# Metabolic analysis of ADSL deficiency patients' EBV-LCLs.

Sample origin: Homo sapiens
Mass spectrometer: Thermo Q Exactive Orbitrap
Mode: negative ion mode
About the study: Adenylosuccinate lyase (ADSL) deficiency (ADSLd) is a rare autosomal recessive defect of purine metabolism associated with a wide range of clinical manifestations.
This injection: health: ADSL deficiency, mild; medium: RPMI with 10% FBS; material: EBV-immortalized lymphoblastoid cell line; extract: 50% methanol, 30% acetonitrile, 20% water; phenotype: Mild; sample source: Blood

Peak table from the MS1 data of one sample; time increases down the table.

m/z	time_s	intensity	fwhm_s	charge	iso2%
269.212	83	1.7e5	13	-	-
892.573	83	1.5e5	14	1	-
778.565	83	1.4e5	19	-	-
315.254	83	1.1e5	6	-	-
311.223	83	8.9e4	9	-	-
448.275	83	8.9e4	8	-	-
390.240	83	8.3e4	8	-	-
318.905	83	8.0e4	6	-	-
197.155	83	7.3e4	5	-	-
327.255	83	6.2e4	9	-	-
843.561	84	2.8e5	22	-	-
269.140	84	2.3e5	13	-	-
239.130	84	1.8e5	25	-	-
724.527	84	1.7e5	15	-	-
700.530	84	1.2e5	22	-	-
420.242	84	1.2e5	6	-	-
313.239	84	1.2e5	14	-	-
875.622	84	9.6e4	20	-	-
828.578	84	9.3e4	19	-	-
726.546	84	9.0e4	11	-	-
311.187	86	5.8e5	9	-	-
253.145	86	5.3e5	11	1	-
599.321	86	2.7e5	13	1	-
193.100	86	2.6e5	8	-	-
834.587	86	2.4e5	22	1	-
832.572	86	2.2e5	20	1	-
761.548	86	1.6e5	14	-	-
217.145	86	1.3e5	8	-	-
736.533	86	1.2e5	20	-	-
130.931	86	1.2e5	91	-	-
482.255	86	1.1e5	14	2	-
616.472	86	9.0e4	13	-	-
209.155	86	8.6e4	8	-	-
778.527	86	8.4e4	13	-	-
149.061	86	7.2e4	6	-	-
524.300	86	6.4e4	6	-	-
205.160	87	2.8e5	14	-	-
431.220	87	2.3e5	13	-	-
223.029	87	1.7e5	25	-	-
209.095	87	1.0e5	6	-	-
219.185	87	9.9e4	35	-	-
169.123	87	9.2e4	27	-	-
411.240	87	8.1e4	8	-	-
781.546	87	8.0e4	11	-	-
135.066	87	7.6e4	5	-	-
355.177	87	7.4e4	14	-	-
299.187	87	6.8e4	6	-	-
241.057	87	6.7e4	13	-	-
458.240	88	2.7e5	11	-	-
211.134	88	2.6e5	18	-	-
163.062	88	2.5e5	50	-	-
498.290	88	2.1e5	10	-	-
213.150	88	1.6e5	6	-	-
393.229	88	1.5e5	11	-	-
735.532	88	1.5e5	17	-	-
329.234	88	1.3e5	9	-	-
462.300	88	1.3e5	11	-	-
209.118	88	8.4e4	9	-	-
325.166	88	7.8e4	20	-	-
255.161	88	7.3e4	11	-	-
271.155	88	7.2e4	14	-	-
299.027	88	6.9e4	6	-	-
125.900	90	3.0e5	33	-	-
480.310	90	2.9e5	11	1	-
273.135	90	2.0e5	15	-	-
381.204	90	1.8e5	35	-	-
478.295	90	1.4e5	8	-	-
221.082	90	8.0e4	15	-	-
357.193	90	6.4e4	8	-	-
197.118	90	6.1e4	9	-	-
436.284	91	3.0e5	10	1	-
464.315	91	1.5e5	14	-	-
167.038	91	1.3e5	8	-	-
452.279	91	8.9e4	8	-	-
353.161	91	6.5e4	11	-	-
582.342	92	2.1e5	12	-	-
448.308	92	1.4e5	6	-	-
339.182	92	1.2e5	10	-	-
166.040	92	1.1e5	10	-	-
258.171	92	9.4e4	8	-	-
208.098	92	7.5e4	13	-	-
540.331	92	7.2e4	5	-	-
556.326	93	3.6e5	11	1	-
584.359	93	1.9e5	12	-	-
185.118	93	1.8e5	13	-	-
329.161	93	1.1e5	15	-	-
193.087	93	9.8e4	13	-	-
195.103	93	8.7e4	9	-	-
229.108	95	2.0e5	14	-	-
151.076	95	1.0e5	13	-	-
228.161	96	2.1e5	5	-	-
307.167	96	2.0e5	68	-	-
239.093	96	1.5e5	10	-	-
386.183	96	1.0e5	27	-	-
213.114	96	8.0e4	16	-	-
163.076	96	7.1e4	9	-	-
331.176	96	6.5e4	13	-	-
215.093	97	6.0e5	8	-	-
241.108	97	2.1e5	11	-	-
183.103	97	1.4e5	16	-	-
257.140	97	1.3e5	18	-	-
153.092	97	1.1e5	45	-	-
317.161	97	1.1e5	11	-	-
297.171	97	1.0e5	18	-	-
260.129	97	9.9e4	15	-	-
245.139	97	9.4e4	8	-	-
181.087	97	8.7e4	24	-	-
189.113	97	8.4e4	9	-	-
145.087	97	7.8e4	23	-	-
359.172	97	6.5e4	11	-	-
201.077	99	6.8e5	8	-	-
245.103	99	6.8e5	5	-	-
186.114	99	4.4e5	5	-	-
243.088	99	3.4e5	10	-	-
233.103	99	3.3e5	6	-	-
213.077	99	3.2e5	8	-	-
199.061	99	3.0e5	6	-	-
155.071	99	3.0e5	20	-	-
361.151	99	3.0e5	4	-	-
259.119	99	3.0e5	11	-	-
227.093	99	2.8e5	10	-	-
271.119	99	2.8e5	13	-	-
287.114	99	2.4e5	6	-	-
257.103	99	2.3e5	11	-	-
243.124	99	2.2e5	24	-	-
226.109	99	2.2e5	8	-	-
273.098	99	2.1e5	14	-	-
199.098	99	2.1e5	11	-	-
255.088	99	2.0e5	11	-	-
227.129	99	1.9e5	18	-	-
187.098	99	1.8e5	11	-	-
299.114	99	1.7e5	9	-	-
247.119	99	1.7e5	5	-	-
241.145	99	1.7e5	5	-	-
203.093	99	1.7e5	8	-	-
269.103	99	1.7e5	14	-	-
285.135	99	1.6e5	22	-	-
225.077	99	1.6e5	9	-	-
283.119	99	1.6e5	19	-	-
241.072	99	1.6e5	10	-	-
301.130	99	1.5e5	8	-	-
299.150	99	1.5e5	20	-	-
227.104	99	1.5e5	5	-	-
183.066	99	1.5e5	9	-	-
197.082	99	1.5e5	11	-	-
217.108	99	1.5e5	6	-	-
211.061	99	1.5e5	8	-	-
215.129	99	1.4e5	5	-	-
289.130	99	1.4e5	17	-	-
259.082	99	1.4e5	10	-	-
283.155	99	1.4e5	8	-	-
255.124	99	1.4e5	19	-	-
173.118	99	1.4e5	15	-	-
345.156	99	1.3e5	11	-	-
285.098	99	1.3e5	9	-	-
199.007	99	1.3e5	5	-	-
315.145	99	1.3e5	15	-	-
167.071	99	1.3e5	11	-	-
275.114	99	1.2e5	10	-	-
172.098	99	1.2e5	6	-	-
169.051	99	1.2e5	6	-	-
329.125	99	1.2e5	14	-	-
224.093	99	1.2e5	6	-	-
257.176	99	1.2e5	14	-	-
261.098	99	1.1e5	8	-	-
141.056	99	1.1e5	40	-	-
297.135	99	1.1e5	28	-	-
223.109	99	1.1e5	8	-	-
211.098	99	1.1e5	17	-	-
229.145	99	1.0e5	17	-	-
173.082	99	1.0e5	18	-	-
287.150	99	1.0e5	10	-	-
225.113	99	1.0e5	14	-	-
159.103	99	1.0e5	13	-	-
125.061	99	1.0e5	23	-	-
201.113	99	1.0e5	19	-	-
317.125	99	9.8e4	13	-	-
295.119	99	9.8e4	6	-	-
182.046	99	9.4e4	6	-	-
253.108	99	9.4e4	14	-	-
212.093	99	9.3e4	11	-	-
267.124	99	9.2e4	20	-	-
231.124	99	8.7e4	5	-	-
153.056	99	8.6e4	24	-	-
74.025	99	8.0e4	67	-	-
139.077	99	8.0e4	15	-	-
254.104	99	7.8e4	9	-	-
325.130	99	7.7e4	5	-	-
341.125	99	7.4e4	8	-	-
303.109	99	7.2e4	5	-	-
339.145	99	6.7e4	15	-	-
343.140	99	6.5e4	5	-	-
305.249	99	6.2e4	24	-	-
179.071	99	5.8e4	10	-	-
156.067	100	5.3e5	8	-	-
188.093	100	3.9e5	16	-	-
231.088	100	3.9e5	6	-	-
187.061	100	3.6e5	14	-	-
178.051	100	3.0e5	5	-	-
170.082	100	3.0e5	8	-	-
